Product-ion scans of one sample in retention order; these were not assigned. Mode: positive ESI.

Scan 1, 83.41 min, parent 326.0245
pic 193.091 / 7
pic 238.228 / 6
pic 241.109 / 7
pic 265.077 / 10
pic 265.980 / 100
pic 266.989 / 33
pic 268.155 / 13
pic 307.300 / 31
pic 308.193 / 42
pic 309.231 / 14

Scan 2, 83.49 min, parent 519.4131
pic 434.308 / 11
pic 435.153 / 9
pic 437.087 / 12
pic 445.414 / 9
pic 459.253 / 45
pic 460.316 / 11
pic 461.302 / 24
pic 483.453 / 11
pic 501.515 / 100
pic 502.507 / 33

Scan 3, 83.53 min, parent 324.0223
pic 235.235 / 18
pic 238.936 / 32
pic 263.192 / 25
pic 264.017 / 99
pic 265.019 / 79
pic 266.164 / 26
pic 281.188 / 14
pic 305.204 / 75
pic 306.211 / 100
pic 307.283 / 32

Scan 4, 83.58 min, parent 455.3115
pic 315.160 / 32
pic 329.272 / 25
pic 370.176 / 16
pic 371.113 / 23
pic 372.990 / 37
pic 381.300 / 18
pic 395.175 / 47
pic 397.247 / 32
pic 437.395 / 100
pic 438.372 / 29

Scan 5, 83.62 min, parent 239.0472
pic 116.968 / 42
pic 117.971 / 17
pic 138.000 / 26
pic 162.000 / 15
pic 179.026 / 43
pic 180.994 / 18
pic 182.154 / 8
pic 195.036 / 43
pic 196.039 / 100
pic 197.040 / 45

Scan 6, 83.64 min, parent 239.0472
pic 133.101 / 8
pic 178.974 / 100
pic 181.045 / 7
pic 182.143 / 10
pic 193.160 / 5
pic 195.002 / 33
pic 196.024 / 79
pic 196.995 / 50
pic 221.121 / 47
pic 222.171 / 9

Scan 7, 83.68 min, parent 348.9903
pic 179.107 / 9
pic 195.142 / 8
pic 261.167 / 12
pic 267.036 / 31
pic 289.235 / 36
pic 291.146 / 32
pic 313.313 / 10
pic 330.340 / 10
pic 331.282 / 100
pic 332.252 / 13

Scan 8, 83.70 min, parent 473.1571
pic 103.075 / 9
pic 104.992 / 10
pic 116.967 / 12
pic 195.036 / 87
pic 237.082 / 51
pic 267.117 / 5
pic 296.941 / 9
pic 361.156 / 33
pic 399.196 / 7
pic 417.218 / 100

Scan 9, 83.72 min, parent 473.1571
pic 195.044 / 10
pic 237.018 / 100
pic 391.030 / 9
pic 399.280 / 6
pic 413.278 / 15
pic 415.210 / 12
pic 417.265 / 82
pic 454.362 / 8
pic 455.331 / 29
pic 456.474 / 9

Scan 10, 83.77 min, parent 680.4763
pic 595.494 / 34
pic 598.597 / 18
pic 599.279 / 18
pic 620.640 / 56
pic 621.551 / 21
pic 622.323 / 19
pic 623.264 / 26
pic 624.528 / 37
pic 662.699 / 100
pic 663.527 / 80

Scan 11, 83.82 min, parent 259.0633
pic 156.948 / 36
pic 199.153 / 31
pic 201.084 / 15
pic 203.114 / 13
pic 215.052 / 20
pic 216.113 / 18
pic 217.083 / 100
pic 240.052 / 15
pic 241.100 / 67
pic 242.041 / 16

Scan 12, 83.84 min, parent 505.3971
pic 420.239 / 10
pic 423.235 / 27
pic 443.472 / 7
pic 445.253 / 44
pic 447.188 / 23
pic 469.457 / 11
pic 487.460 / 100
pic 488.541 / 33
pic 496.772 / 31
pic 497.456 / 15

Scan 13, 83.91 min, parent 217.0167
pic 59.059 / 7
pic 115.070 / 7
pic 155.018 / 43
pic 157.006 / 100
pic 158.018 / 10
pic 161.084 / 4
pic 172.984 / 33
pic 175.051 / 15
pic 198.165 / 3
pic 199.035 / 50

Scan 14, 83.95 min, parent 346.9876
pic 104.991 / 100
pic 161.018 / 28
pic 208.117 / 24
pic 264.143 / 32
pic 266.978 / 24
pic 285.175 / 28
pic 286.893 / 29
pic 286.978 / 42
pic 311.861 / 31
pic 328.974 / 30

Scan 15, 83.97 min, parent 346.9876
pic 187.045 / 16
pic 262.075 / 15
pic 265.086 / 20
pic 287.181 / 42
pic 288.177 / 21
pic 289.086 / 39
pic 291.260 / 27
pic 305.092 / 21
pic 311.194 / 21
pic 329.311 / 100

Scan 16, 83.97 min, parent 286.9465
pic 104.992 / 100
pic 177.067 / 11
pic 200.880 / 1
pic 204.957 / 2
pic 205.044 / 2
pic 213.109 / 1
pic 222.871 / 1
pic 222.967 / 1
pic 224.965 / 1

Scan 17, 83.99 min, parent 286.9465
pic 104.912 / 100
pic 177.140 / 9
pic 205.068 / 10
pic 227.154 / 18
pic 228.981 / 24
pic 244.084 / 7
pic 245.072 / 10
pic 268.255 / 11
pic 269.213 / 47
pic 270.171 / 16

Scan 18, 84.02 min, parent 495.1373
pic 217.017 / 2
pic 259.064 / 100
pic 383.140 / 9
pic 413.333 / 1
pic 439.202 / 38

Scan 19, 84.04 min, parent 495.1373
pic 259.034 / 100
pic 383.172 / 4
pic 407.262 / 4
pic 413.254 / 7
pic 435.151 / 15
pic 437.295 / 4
pic 439.230 / 82
pic 476.481 / 8
pic 477.394 / 25
pic 478.388 / 4

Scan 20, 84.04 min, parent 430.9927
pic 98.984 / 100
pic 104.992 / 43
pic 140.096 / 3
pic 184.986 / 5
pic 208.952 / 20
pic 210.950 / 9
pic 311.293 / 64
pic 312.297 / 14
pic 343.011 / 6
pic 361.026 / 3

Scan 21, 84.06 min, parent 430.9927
pic 237.060 / 28
pic 311.299 / 100
pic 312.272 / 22
pic 319.006 / 45
pic 320.922 / 96
pic 349.153 / 64
pic 371.291 / 44
pic 373.269 / 24
pic 412.359 / 27
pic 413.405 / 77

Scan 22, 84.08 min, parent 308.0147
pic 178.013 / 16
pic 248.013 / 42
pic 249.143 / 11
pic 250.189 / 33
pic 266.296 / 19
pic 267.095 / 55
pic 272.324 / 12
pic 289.282 / 34
pic 290.185 / 100
pic 291.290 / 25

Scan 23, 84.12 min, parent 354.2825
pic 102.999 / 100
pic 175.059 / 50
pic 267.160 / 4
pic 270.071 / 4
pic 273.102 / 3
pic 294.244 / 3
pic 318.352 / 3
pic 319.245 / 3
pic 336.326 / 22
pic 337.254 / 29

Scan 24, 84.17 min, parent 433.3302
pic 98.984 / 100
pic 104.992 / 36
pic 149.023 / 56
pic 186.995 / 83
pic 208.952 / 32
pic 210.949 / 38
pic 238.999 / 24
pic 268.998 / 12
pic 320.918 / 7
pic 415.359 / 5

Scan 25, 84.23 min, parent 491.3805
pic 403.462 / 9
pic 409.029 / 32
pic 417.281 / 10
pic 431.175 / 41
pic 432.187 / 14
pic 433.264 / 23
pic 447.354 / 12
pic 473.337 / 100
pic 474.173 / 29
pic 482.697 / 11

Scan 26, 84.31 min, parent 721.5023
pic 97.991 / 6
pic 113.839 / 6
pic 121.097 / 6
pic 184.073 / 100
pic 185.077 / 15
pic 232.888 / 7
pic 258.170 / 6
pic 316.902 / 13
pic 350.830 / 7
pic 514.255 / 6

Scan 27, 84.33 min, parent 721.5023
pic 183.970 / 25
pic 636.202 / 38
pic 639.386 / 18
pic 661.425 / 56
pic 662.389 / 13
pic 663.536 / 24
pic 702.575 / 17
pic 703.614 / 100
pic 704.530 / 16
pic 712.594 / 13

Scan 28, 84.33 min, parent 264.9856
pic 97.101 / 1
pic 221.992 / 9
pic 222.976 / 100
pic 223.978 / 33
pic 224.978 / 5
pic 241.987 / 1
pic 247.241 / 3
pic 247.971 / 3
pic 251.982 / 2
pic 264.986 / 78

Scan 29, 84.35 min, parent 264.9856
pic 123.054 / 8
pic 135.099 / 8
pic 149.129 / 10
pic 151.113 / 11
pic 163.117 / 9
pic 191.173 / 8
pic 205.053 / 13
pic 207.033 / 8
pic 246.149 / 13
pic 247.167 / 100

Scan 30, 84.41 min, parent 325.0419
pic 181.111 / 5
pic 241.043 / 6
pic 265.040 / 9
pic 265.954 / 100
pic 266.981 / 30
pic 268.167 / 7
pic 280.021 / 7
pic 307.368 / 24
pic 308.203 / 34
pic 309.179 / 16

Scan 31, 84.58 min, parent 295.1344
pic 179.008 / 13
pic 207.101 / 10
pic 235.070 / 28
pic 237.089 / 35
pic 249.249 / 10
pic 251.150 / 9
pic 253.161 / 11
pic 259.217 / 12
pic 277.186 / 100
pic 278.255 / 18

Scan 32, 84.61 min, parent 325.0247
pic 181.154 / 8
pic 193.124 / 7
pic 251.123 / 9
pic 264.999 / 100
pic 265.987 / 25
pic 267.080 / 25
pic 283.211 / 7
pic 289.208 / 8
pic 306.284 / 18
pic 307.238 / 73

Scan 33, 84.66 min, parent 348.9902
pic 104.992 / 49
pic 111.116 / 20
pic 121.102 / 20
pic 123.079 / 29
pic 184.985 / 100
pic 213.883 / 17
pic 222.978 / 19
pic 226.938 / 22
pic 288.981 / 63
pic 331.255 / 24

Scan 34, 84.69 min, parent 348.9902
pic 187.002 / 16
pic 205.114 / 14
pic 247.189 / 14
pic 266.970 / 47
pic 289.123 / 35
pic 291.114 / 16
pic 313.262 / 22
pic 321.272 / 22
pic 330.296 / 27
pic 331.276 / 100

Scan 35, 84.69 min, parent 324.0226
pic 179.027 / 2
pic 222.976 / 18
pic 239.000 / 5
pic 264.003 / 44
pic 264.986 / 100

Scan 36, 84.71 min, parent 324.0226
pic 179.114 / 18
pic 239.057 / 17
pic 263.200 / 18
pic 264.102 / 77
pic 265.062 / 58
pic 266.091 / 15
pic 282.183 / 17
pic 305.324 / 69
pic 306.248 / 100
pic 307.222 / 34

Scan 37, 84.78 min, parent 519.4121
pic 387.179 / 14
pic 433.962 / 19
pic 437.113 / 12
pic 459.266 / 66
pic 460.306 / 13
pic 461.325 / 21
pic 475.378 / 12
pic 477.345 / 18
pic 501.374 / 100
pic 502.332 / 36

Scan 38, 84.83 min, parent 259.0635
pic 156.921 / 56
pic 177.024 / 19
pic 199.070 / 28
pic 203.111 / 13
pic 215.178 / 15
pic 216.100 / 16
pic 216.995 / 100
pic 231.168 / 11
pic 240.926 / 91
pic 242.067 / 36

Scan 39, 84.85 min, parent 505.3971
pic 423.091 / 14
pic 443.491 / 9
pic 445.485 / 26
pic 446.513 / 9
pic 447.408 / 16
pic 461.425 / 10
pic 487.408 / 100
pic 488.320 / 26
pic 496.848 / 20
pic 497.468 / 11

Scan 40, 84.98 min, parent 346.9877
pic 109.046 / 15
pic 123.029 / 12
pic 186.958 / 15
pic 264.985 / 14
pic 287.139 / 47
pic 289.116 / 32
pic 304.188 / 25
pic 305.211 / 23
pic 329.222 / 100
pic 330.255 / 20

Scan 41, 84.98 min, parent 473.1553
pic 103.075 / 11
pic 104.992 / 11
pic 116.968 / 9
pic 195.036 / 81
pic 237.082 / 56
pic 296.940 / 8
pic 305.089 / 5
pic 361.156 / 36
pic 399.200 / 5
pic 417.218 / 100

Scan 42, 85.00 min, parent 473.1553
pic 195.063 / 7
pic 237.084 / 100
pic 391.194 / 13
pic 413.253 / 15
pic 414.345 / 6
pic 415.337 / 11
pic 417.283 / 77
pic 454.449 / 7
pic 455.412 / 35
pic 456.319 / 9

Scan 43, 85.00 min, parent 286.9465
pic 104.992 / 100
pic 165.982 / 1
pic 177.067 / 15
pic 184.974 / 1
pic 204.860 / 2
pic 204.956 / 3
pic 205.044 / 3
pic 207.764 / 1
pic 222.873 / 1
pic 224.966 / 2

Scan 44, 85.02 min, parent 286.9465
pic 104.908 / 100
pic 205.110 / 6
pic 213.238 / 7
pic 227.150 / 18
pic 229.088 / 19
pic 244.103 / 9
pic 245.092 / 13
pic 268.279 / 9
pic 269.179 / 44
pic 270.216 / 13

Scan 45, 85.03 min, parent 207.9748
pic 93.053 / 1
pic 113.954 / 1
pic 123.882 / 1
pic 125.070 / 4
pic 126.074 / 1
pic 150.008 / 1
pic 166.086 / 4
pic 190.123 / 1
pic 190.158 / 1
pic 207.976 / 100

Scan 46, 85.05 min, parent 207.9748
pic 94.977 / 29
pic 112.066 / 36
pic 138.168 / 32
pic 147.986 / 36
pic 150.100 / 65
pic 165.095 / 41
pic 167.040 / 52
pic 189.232 / 89
pic 190.184 / 100
pic 191.151 / 97

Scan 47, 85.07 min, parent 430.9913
pic 98.984 / 100
pic 104.992 / 79
pic 208.953 / 35
pic 210.950 / 22
pic 311.294 / 69
pic 312.299 / 14
pic 316.924 / 4
pic 320.916 / 7
pic 343.014 / 6
pic 377.387 / 4

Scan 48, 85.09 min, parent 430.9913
pic 104.965 / 19
pic 237.047 / 24
pic 311.318 / 100
pic 318.948 / 35
pic 320.986 / 67
pic 349.126 / 38
pic 371.185 / 37
pic 373.077 / 25
pic 412.475 / 22
pic 413.355 / 47

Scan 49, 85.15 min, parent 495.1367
pic 217.019 / 1
pic 259.064 / 100
pic 327.077 / 1
pic 383.140 / 12
pic 439.202 / 41

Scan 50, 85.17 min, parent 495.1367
pic 259.095 / 100
pic 383.176 / 6
pic 413.353 / 9
pic 421.346 / 3
pic 434.700 / 4
pic 435.454 / 10
pic 437.321 / 6
pic 439.275 / 90
pic 476.481 / 8
pic 477.460 / 20

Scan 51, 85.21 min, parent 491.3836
pic 270.304 / 13
pic 305.327 / 11
pic 407.097 / 11
pic 408.942 / 23
pic 431.289 / 45
pic 433.324 / 26
pic 447.382 / 11
pic 455.493 / 17
pic 473.400 / 100
pic 474.367 / 32

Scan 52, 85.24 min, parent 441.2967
pic 259.104 / 19
pic 309.179 / 39
pic 315.264 / 33
pic 353.294 / 26
pic 359.043 / 25
pic 367.185 / 28
pic 381.367 / 70
pic 383.344 / 31
pic 423.439 / 100
pic 424.383 / 23

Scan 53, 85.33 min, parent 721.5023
pic 633.646 / 21
pic 636.390 / 20
pic 637.100 / 25
pic 661.346 / 91
pic 662.416 / 34
pic 663.358 / 31
pic 686.396 / 31
pic 702.875 / 25
pic 703.648 / 100
pic 704.756 / 32

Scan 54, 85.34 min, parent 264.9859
pic 95.085 / 1
pic 109.101 / 1
pic 221.992 / 8
pic 222.976 / 100
pic 223.978 / 37
pic 224.979 / 6
pic 247.241 / 4
pic 247.972 / 3
pic 251.983 / 1
pic 264.986 / 79

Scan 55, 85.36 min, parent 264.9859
pic 80.979 / 6
pic 123.144 / 7
pic 149.012 / 6
pic 177.145 / 6
pic 205.064 / 9
pic 207.037 / 10
pic 223.094 / 7
pic 229.123 / 6
pic 246.247 / 11
pic 247.150 / 100

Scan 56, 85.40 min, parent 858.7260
pic 183.973 / 100
pic 574.672 / 9
pic 594.683 / 8
pic 773.523 / 8
pic 798.962 / 27
pic 799.806 / 11
pic 800.813 / 14
pic 801.451 / 10
pic 840.868 / 19
pic 841.759 / 24

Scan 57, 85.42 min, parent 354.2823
pic 102.986 / 100
pic 175.084 / 60
pic 239.195 / 3
pic 269.183 / 2
pic 294.262 / 6
pic 295.202 / 3
pic 296.259 / 3
pic 312.246 / 2
pic 336.325 / 19
pic 337.336 / 40

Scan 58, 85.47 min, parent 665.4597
pic 352.394 / 24
pic 440.205 / 12
pic 441.209 / 13
pic 495.265 / 9
pic 496.268 / 68
pic 497.271 / 100
pic 552.330 / 21
pic 553.334 / 50
pic 609.394 / 10
pic 646.720 / 9

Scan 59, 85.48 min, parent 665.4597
pic 552.449 / 6
pic 553.407 / 11
pic 580.401 / 3
pic 605.310 / 8
pic 607.208 / 9
pic 608.437 / 23
pic 609.407 / 100
pic 646.943 / 4
pic 647.598 / 15
pic 648.662 / 5

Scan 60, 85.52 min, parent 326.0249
pic 98.984 / 12
pic 174.991 / 4
pic 223.994 / 30
pic 224.978 / 54
pic 233.036 / 6
pic 249.973 / 13
pic 266.005 / 13
pic 266.986 / 100
pic 267.010 / 23
pic 267.993 / 7

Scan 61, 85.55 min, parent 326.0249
pic 133.010 / 8
pic 197.178 / 6
pic 245.059 / 12
pic 251.082 / 30
pic 266.087 / 5
pic 266.994 / 100
pic 285.172 / 9
pic 308.260 / 10
pic 309.215 / 27
pic 310.307 / 6

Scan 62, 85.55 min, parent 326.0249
pic 222.993 / 3
pic 223.978 / 7
pic 224.978 / 35
pic 248.973 / 2
pic 265.004 / 2
pic 266.005 / 43
pic 266.989 / 100

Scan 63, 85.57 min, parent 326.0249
pic 181.040 / 4
pic 193.131 / 4
pic 241.062 / 4
pic 264.838 / 11
pic 265.968 / 100
pic 267.031 / 33
pic 268.105 / 8
pic 307.196 / 32
pic 308.189 / 37
pic 309.253 / 10

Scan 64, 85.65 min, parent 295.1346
pic 137.083 / 7
pic 179.090 / 17
pic 207.069 / 7
pic 221.129 / 9
pic 235.130 / 28
pic 237.124 / 39
pic 249.181 / 7
pic 259.203 / 11
pic 277.228 / 100
pic 278.233 / 12

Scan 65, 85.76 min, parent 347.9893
pic 187.030 / 10
pic 267.058 / 24
pic 273.049 / 10
pic 289.021 / 30
pic 291.140 / 19
pic 306.374 / 14
pic 307.188 / 12
pic 321.342 / 11
pic 330.225 / 17
pic 331.265 / 100

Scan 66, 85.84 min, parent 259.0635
pic 156.931 / 40
pic 176.998 / 10
pic 198.136 / 9
pic 199.001 / 30
pic 213.203 / 11
pic 216.164 / 10
pic 216.986 / 100
pic 231.193 / 12
pic 241.126 / 81
pic 242.187 / 14

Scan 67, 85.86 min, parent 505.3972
pic 347.267 / 9
pic 393.404 / 9
pic 423.130 / 21
pic 443.467 / 15
pic 445.409 / 28
pic 447.363 / 26
pic 487.512 / 100
pic 488.510 / 35
pic 496.779 / 31
pic 497.430 / 13

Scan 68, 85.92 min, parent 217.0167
pic 115.034 / 7
pic 147.119 / 5
pic 155.028 / 35
pic 157.022 / 100
pic 158.036 / 16
pic 173.092 / 51
pic 175.060 / 10
pic 176.031 / 8
pic 198.146 / 5
pic 199.032 / 40

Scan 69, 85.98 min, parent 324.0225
pic 179.060 / 15
pic 235.148 / 13
pic 239.101 / 13
pic 263.930 / 62
pic 264.992 / 45
pic 266.131 / 18
pic 282.208 / 12
pic 305.228 / 51
pic 306.249 / 100
pic 307.346 / 17

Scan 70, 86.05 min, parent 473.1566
pic 103.075 / 6
pic 104.992 / 8
pic 116.968 / 29
pic 195.036 / 100
pic 237.082 / 13
pic 263.046 / 8
pic 296.942 / 6
pic 305.094 / 27
pic 361.156 / 55
pic 417.217 / 39

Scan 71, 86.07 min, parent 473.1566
pic 195.051 / 9
pic 236.981 / 100
pic 391.133 / 11
pic 399.316 / 6
pic 413.102 / 17
pic 415.212 / 13
pic 417.242 / 78
pic 454.473 / 6
pic 455.325 / 32
pic 456.190 / 11

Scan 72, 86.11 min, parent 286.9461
pic 104.992 / 100
pic 160.976 / 1
pic 177.067 / 11
pic 204.958 / 2
pic 205.044 / 3
pic 222.874 / 1
pic 224.964 / 1
pic 248.215 / 1
pic 269.148 / 1
pic 269.186 / 1

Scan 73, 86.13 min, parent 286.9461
pic 104.912 / 100
pic 155.072 / 8
pic 177.081 / 12
pic 204.922 / 24
pic 227.082 / 13
pic 228.910 / 15
pic 243.184 / 8
pic 245.135 / 13
pic 268.210 / 11
pic 269.144 / 41

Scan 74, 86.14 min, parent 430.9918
pic 98.984 / 100
pic 104.992 / 69
pic 208.952 / 45
pic 210.949 / 14
pic 311.294 / 62
pic 312.297 / 13
pic 320.919 / 5
pic 343.014 / 5
pic 361.019 / 5
pic 368.722 / 3

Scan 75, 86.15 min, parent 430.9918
pic 208.957 / 19
pic 237.058 / 22
pic 311.320 / 84
pic 318.950 / 46
pic 320.944 / 100
pic 349.015 / 45
pic 371.213 / 29
pic 373.193 / 21
pic 412.365 / 25
pic 413.424 / 56

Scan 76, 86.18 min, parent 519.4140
pic 434.096 / 16
pic 435.216 / 10
pic 437.053 / 22
pic 445.297 / 19
pic 459.324 / 46
pic 460.271 / 10
pic 461.257 / 25
pic 462.283 / 10
pic 501.420 / 100
pic 502.447 / 22

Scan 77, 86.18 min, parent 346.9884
pic 96.903 / 18
pic 104.992 / 100
pic 126.159 / 16
pic 139.162 / 17
pic 207.914 / 17
pic 253.905 / 15
pic 267.937 / 19
pic 286.979 / 23
pic 319.299 / 17

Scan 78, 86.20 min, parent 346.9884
pic 187.012 / 28
pic 203.228 / 13
pic 265.144 / 22
pic 287.195 / 39
pic 289.176 / 26
pic 301.237 / 18
pic 305.137 / 20
pic 311.255 / 16
pic 328.285 / 11
pic 329.276 / 100

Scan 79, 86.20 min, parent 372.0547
pic 104.992 / 5
pic 120.981 / 3
pic 138.993 / 3
pic 162.008 / 3
pic 228.901 / 100
pic 283.263 / 2
pic 297.983 / 2
pic 298.976 / 2
pic 314.002 / 2
pic 315.010 / 31

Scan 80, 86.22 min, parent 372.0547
pic 283.310 / 3
pic 287.118 / 7
pic 290.048 / 5
pic 291.076 / 5
pic 312.136 / 4
pic 313.969 / 100
pic 315.033 / 9
pic 353.384 / 3
pic 354.279 / 10
pic 355.206 / 5

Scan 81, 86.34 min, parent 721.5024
pic 184.014 / 18
pic 636.267 / 27
pic 637.155 / 12
pic 639.270 / 23
pic 660.906 / 20
pic 661.616 / 46
pic 662.563 / 14
pic 663.495 / 36
pic 703.607 / 100
pic 704.616 / 33

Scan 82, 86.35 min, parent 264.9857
pic 97.100 / 1
pic 109.101 / 1
pic 221.992 / 8
pic 222.976 / 100
pic 223.977 / 37
pic 224.978 / 6
pic 247.241 / 3
pic 247.971 / 3
pic 251.983 / 2
pic 264.986 / 80

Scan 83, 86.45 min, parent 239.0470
pic 124.081 / 5
pic 178.987 / 97
pic 181.089 / 9
pic 182.119 / 11
pic 193.214 / 7
pic 195.000 / 43
pic 196.025 / 100
pic 196.997 / 48
pic 221.160 / 48
pic 222.177 / 6

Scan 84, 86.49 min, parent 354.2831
pic 102.990 / 100
pic 175.045 / 54
pic 267.185 / 3
pic 269.151 / 3
pic 273.137 / 3
pic 294.205 / 5
pic 295.129 / 4
pic 318.269 / 3
pic 336.249 / 19
pic 337.221 / 30

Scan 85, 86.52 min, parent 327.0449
pic 98.984 / 12
pic 163.034 / 3
pic 174.992 / 4
pic 223.994 / 22
pic 224.978 / 35
pic 249.973 / 13
pic 266.005 / 14
pic 266.985 / 100
pic 267.009 / 29
pic 267.992 / 7

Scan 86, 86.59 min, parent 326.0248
pic 263.275 / 8
pic 265.151 / 15
pic 266.023 / 100
pic 267.041 / 30
pic 284.197 / 7
pic 289.358 / 5
pic 291.268 / 5
pic 307.226 / 23
pic 308.275 / 35
pic 309.244 / 8

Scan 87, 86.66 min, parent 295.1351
pic 179.003 / 13
pic 207.108 / 11
pic 221.199 / 11
pic 235.122 / 25
pic 237.105 / 30
pic 253.237 / 11
pic 259.199 / 17
pic 276.288 / 11
pic 277.143 / 100
pic 278.146 / 14

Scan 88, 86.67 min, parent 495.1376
pic 217.017 / 1
pic 259.064 / 100
pic 383.139 / 9
pic 413.337 / 1
pic 435.241 / 1
pic 439.202 / 37

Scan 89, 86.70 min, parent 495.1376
pic 259.056 / 100
pic 383.161 / 6
pic 413.245 / 10
pic 435.122 / 14
pic 436.315 / 3
pic 437.363 / 6
pic 439.250 / 86
pic 476.565 / 7
pic 477.512 / 22
pic 478.503 / 5

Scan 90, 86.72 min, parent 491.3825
pic 403.409 / 9
pic 406.161 / 12
pic 409.002 / 45
pic 431.445 / 37
pic 433.257 / 18
pic 434.139 / 9
pic 449.338 / 9
pic 455.341 / 12
pic 473.399 / 100
pic 474.383 / 28

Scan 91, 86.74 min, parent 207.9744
pic 148.152 / 51
pic 151.047 / 17
pic 162.197 / 18
pic 163.086 / 17
pic 164.042 / 13
pic 165.108 / 31
pic 166.063 / 100
pic 166.979 / 38
pic 189.237 / 41
pic 191.096 / 46

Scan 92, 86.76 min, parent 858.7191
pic 183.950 / 100
pic 770.982 / 10
pic 771.727 / 10
pic 773.977 / 14
pic 798.814 / 17
pic 799.574 / 15
pic 800.460 / 10
pic 801.147 / 13
pic 840.737 / 37
pic 841.745 / 16

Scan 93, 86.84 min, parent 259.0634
pic 157.005 / 22
pic 175.101 / 14
pic 177.154 / 11
pic 185.146 / 9
pic 199.141 / 22
pic 215.140 / 11
pic 216.986 / 100
pic 240.246 / 7
pic 241.250 / 70
pic 242.131 / 14

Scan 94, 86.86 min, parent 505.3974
pic 423.246 / 15
pic 431.377 / 13
pic 445.293 / 34
pic 446.377 / 12
pic 447.386 / 16
pic 461.465 / 11
pic 469.546 / 10
pic 487.449 / 100
pic 488.390 / 37
pic 496.937 / 32

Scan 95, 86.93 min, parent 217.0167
pic 59.050 / 13
pic 129.087 / 9
pic 155.060 / 50
pic 157.084 / 100
pic 158.091 / 17
pic 173.037 / 47
pic 175.059 / 18
pic 176.094 / 9
pic 198.070 / 11
pic 199.173 / 46

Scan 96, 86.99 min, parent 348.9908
pic 235.276 / 13
pic 261.178 / 19
pic 266.941 / 42
pic 289.130 / 24
pic 291.266 / 27
pic 307.313 / 11
pic 313.240 / 16
pic 321.335 / 11
pic 330.346 / 22
pic 331.358 / 100

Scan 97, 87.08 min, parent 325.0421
pic 193.148 / 8
pic 264.120 / 10
pic 265.018 / 100
pic 265.998 / 28
pic 267.120 / 23
pic 283.154 / 10
pic 289.231 / 10
pic 306.208 / 14
pic 307.225 / 77
pic 308.126 / 8

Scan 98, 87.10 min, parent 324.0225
pic 179.159 / 12
pic 235.261 / 12
pic 239.132 / 20
pic 263.257 / 17
pic 264.152 / 100
pic 265.045 / 66
pic 266.169 / 29
pic 305.260 / 56
pic 306.321 / 92
pic 307.310 / 36

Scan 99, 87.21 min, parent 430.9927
pic 98.984 / 100
pic 104.992 / 44
pic 184.985 / 4
pic 208.952 / 19
pic 210.950 / 9
pic 311.293 / 76
pic 312.297 / 18
pic 316.921 / 4
pic 343.014 / 3
pic 373.204 / 3

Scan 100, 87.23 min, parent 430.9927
pic 311.294 / 100
pic 318.955 / 48
pic 320.939 / 99
pic 346.236 / 24
pic 349.018 / 61
pic 371.186 / 28
pic 373.153 / 30
pic 412.428 / 27
pic 413.341 / 64
pic 414.366 / 20

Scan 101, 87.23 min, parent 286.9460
pic 104.992 / 100
pic 136.885 / 1
pic 177.067 / 15
pic 204.860 / 2
pic 204.955 / 3
pic 205.044 / 2
pic 224.963 / 2

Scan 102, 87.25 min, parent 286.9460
pic 104.921 / 100
pic 176.994 / 15
pic 205.050 / 15
pic 213.088 / 9
pic 227.144 / 20
pic 228.929 / 26
pic 244.026 / 10
pic 268.213 / 15
pic 269.200 / 36
pic 270.202 / 9

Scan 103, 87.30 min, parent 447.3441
pic 85.036 / 28
pic 99.049 / 21
pic 141.025 / 87
pic 148.925 / 9
pic 166.995 / 2
pic 287.717 / 3
pic 289.107 / 100
pic 307.173 / 41
pic 387.184 / 3
pic 429.408 / 9

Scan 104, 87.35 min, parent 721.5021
pic 184.021 / 34
pic 636.059 / 22
pic 639.177 / 23
pic 661.698 / 74
pic 663.546 / 22
pic 677.677 / 19
pic 685.670 / 16
pic 702.750 / 20
pic 703.636 / 100
pic 704.767 / 29

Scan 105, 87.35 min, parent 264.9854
pic 95.085 / 1
pic 97.101 / 1
pic 205.973 / 1
pic 221.992 / 8
pic 222.976 / 100
pic 223.978 / 35
pic 224.978 / 6
pic 247.241 / 3
pic 247.971 / 2
pic 264.986 / 78

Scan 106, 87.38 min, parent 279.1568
pic 109.101 / 3
pic 147.015 / 3
pic 149.023 / 17
pic 167.855 / 3
pic 202.876 / 3
pic 221.115 / 4
pic 261.179 / 4
pic 261.219 / 7
pic 261.260 / 3
pic 279.153 / 100

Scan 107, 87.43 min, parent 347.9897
pic 234.249 / 11
pic 263.049 / 16
pic 286.339 / 14
pic 288.260 / 36
pic 290.134 / 15
pic 302.348 / 11
pic 306.102 / 11
pic 329.364 / 36
pic 330.250 / 100
pic 331.171 / 26

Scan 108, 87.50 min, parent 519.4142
pic 433.918 / 12
pic 435.064 / 13
pic 437.161 / 17
pic 447.436 / 8
pic 459.260 / 49
pic 460.410 / 10
pic 461.331 / 17
pic 462.181 / 8
pic 501.389 / 100
pic 502.419 / 26

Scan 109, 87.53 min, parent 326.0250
pic 98.984 / 11
pic 163.034 / 4
pic 223.994 / 28
pic 224.978 / 54
pic 233.036 / 4
pic 249.974 / 13
pic 266.005 / 10
pic 266.986 / 100
pic 267.010 / 22
pic 267.992 / 8

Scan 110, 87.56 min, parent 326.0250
pic 137.036 / 7
pic 197.024 / 13
pic 245.027 / 16
pic 251.024 / 34
pic 253.208 / 9
pic 266.096 / 7
pic 267.017 / 100
pic 269.159 / 6
pic 309.186 / 30
pic 310.115 / 6

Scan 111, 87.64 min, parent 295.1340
pic 179.038 / 13
pic 207.082 / 10
pic 221.075 / 10
pic 235.042 / 31
pic 237.079 / 48
pic 249.212 / 13
pic 253.186 / 10
pic 259.118 / 11
pic 277.174 / 100
pic 278.172 / 9

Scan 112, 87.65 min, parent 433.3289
pic 98.984 / 100
pic 104.992 / 36
pic 149.023 / 41
pic 186.995 / 79
pic 208.953 / 29
pic 210.950 / 26
pic 238.999 / 26
pic 268.998 / 15
pic 322.918 / 5
pic 415.362 / 5

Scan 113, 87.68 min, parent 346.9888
pic 92.073 / 23
pic 102.057 / 18
pic 104.991 / 100
pic 129.972 / 22
pic 141.918 / 21
pic 161.018 / 24
pic 184.983 / 38
pic 278.808 / 19
pic 286.979 / 50

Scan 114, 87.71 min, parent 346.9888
pic 187.009 / 15
pic 264.998 / 17
pic 285.267 / 10
pic 287.120 / 23
pic 289.179 / 24
pic 301.275 / 21
pic 305.134 / 24
pic 328.316 / 16
pic 329.286 / 100
pic 330.242 / 15

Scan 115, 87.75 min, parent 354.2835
pic 103.002 / 100
pic 175.055 / 54
pic 267.132 / 3
pic 269.021 / 3
pic 272.015 / 3
pic 294.293 / 4
pic 296.274 / 2
pic 318.236 / 2
pic 336.312 / 21
pic 337.242 / 25

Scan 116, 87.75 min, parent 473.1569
pic 103.075 / 9
pic 104.991 / 9
pic 116.967 / 10
pic 195.035 / 82
pic 237.082 / 54
pic 267.117 / 4
pic 296.942 / 10
pic 328.368 / 5
pic 361.156 / 32
pic 417.218 / 100

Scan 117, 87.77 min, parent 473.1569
pic 194.926 / 8
pic 237.025 / 100
pic 391.047 / 13
pic 413.357 / 14
pic 415.246 / 12
pic 417.246 / 80
pic 437.224 / 7
pic 454.333 / 8
pic 455.379 / 28
pic 456.326 / 9

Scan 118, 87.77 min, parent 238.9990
pic 116.968 / 100
pic 117.971 / 48
pic 138.000 / 30
pic 162.000 / 14
pic 179.026 / 17
pic 180.994 / 17
pic 195.036 / 46
pic 196.039 / 99
pic 197.040 / 24
pic 238.999 / 11

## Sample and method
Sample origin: Homo sapiens
Acquired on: LTQ Orbitrap Velos
Preparation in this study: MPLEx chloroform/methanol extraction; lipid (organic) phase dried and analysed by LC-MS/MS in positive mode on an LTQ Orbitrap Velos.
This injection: treatment: mock infection; time: 24 hours; material: Calu-3 2B4 cells; method: lipidomics, positive mode
Study: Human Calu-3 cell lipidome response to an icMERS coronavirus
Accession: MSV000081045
